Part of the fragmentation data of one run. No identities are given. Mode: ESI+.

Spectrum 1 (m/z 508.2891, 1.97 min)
57.0634 36
71.0424 11
71.0774 15
79.0455 20
85.0182 16
95.0758 11
106.0530 48
107.0380 31
116.0381 18
134.0464 100

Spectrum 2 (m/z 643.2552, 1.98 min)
55.0482 58
67.0460 84
69.0253 58
69.0597 83
72.0360 97
81.0587 47
84.0350 65
97.0134 54
98.9721 100
195.0382 56

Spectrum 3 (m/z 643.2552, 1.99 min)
55.0489 66
57.0269 69
69.0250 77
69.0613 49
72.0362 46
83.0757 100
95.0693 43
97.0912 52
126.0385 73
154.9891 58

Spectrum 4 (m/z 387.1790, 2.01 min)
57.0280 3
77.0293 37
78.0325 4
79.0452 39
80.0468 3
91.0437 11
103.0428 19
105.0580 100
106.0629 8

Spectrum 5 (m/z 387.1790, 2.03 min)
51.0163 3
77.0296 57
78.0347 3
79.0441 43
80.0500 2
91.0419 7
103.0416 22
105.0586 100
106.0611 11
119.0385 3

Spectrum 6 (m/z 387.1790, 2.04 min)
51.0166 3
77.0294 41
78.0332 3
79.0454 28
80.0463 2
91.0440 7
103.0421 17
104.0454 3
105.0581 100
106.0609 5

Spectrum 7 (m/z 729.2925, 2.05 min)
69.0453 9
127.0591 9
195.0974 100
196.0974 12
213.1101 11
281.1479 46
282.1546 18
299.1583 16
367.2016 11
368.2155 7

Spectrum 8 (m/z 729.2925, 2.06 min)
109.0433 8
127.0612 16
195.0952 100
196.0994 13
213.1061 17
213.1184 15
281.1429 52
282.1479 11
367.1970 11
367.2135 9

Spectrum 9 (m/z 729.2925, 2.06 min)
95.0976 21
173.0628 9
195.0957 100
213.1123 20
281.1475 50
282.1707 10
283.1498 11
299.1548 19
299.1687 13
367.1977 44

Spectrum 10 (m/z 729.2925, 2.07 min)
83.0105 8
109.0403 12
127.0586 8
195.0939 63
196.0986 12
213.1063 11
281.1468 100
282.1470 22
299.1602 10
385.2224 11

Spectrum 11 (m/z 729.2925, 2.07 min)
109.0408 17
133.0757 7
173.0621 5
195.0946 100
196.0911 6
213.1024 6
281.1494 61
299.1578 24
367.1902 14
368.1927 6

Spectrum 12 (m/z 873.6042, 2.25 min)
236.1597 7
277.2035 6
323.2369 7
435.3556 6
647.5146 7
677.5285 13
855.5781 17
856.5788 9
857.6284 8
873.5988 100

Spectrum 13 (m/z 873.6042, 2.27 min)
58.0624 10
231.0637 10
277.2140 13
405.2857 8
472.3664 10
493.3795 10
647.5258 10
855.5801 12
856.5770 19
873.6000 100

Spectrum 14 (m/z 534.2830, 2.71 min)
55.0485 17
69.0265 8
77.0278 7
79.0414 4
83.0389 18
85.0189 9
91.0440 9
93.0595 10
105.0579 100
106.0622 12

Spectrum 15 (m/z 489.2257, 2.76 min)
69.0310 4
77.0378 16
79.0532 12
91.0536 5
103.0524 3
105.0691 100
106.0721 9
119.0487 3

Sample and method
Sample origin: Antarctic bacteria
Instrument: Agilent QTOF
Medium: ISP4
Dataset: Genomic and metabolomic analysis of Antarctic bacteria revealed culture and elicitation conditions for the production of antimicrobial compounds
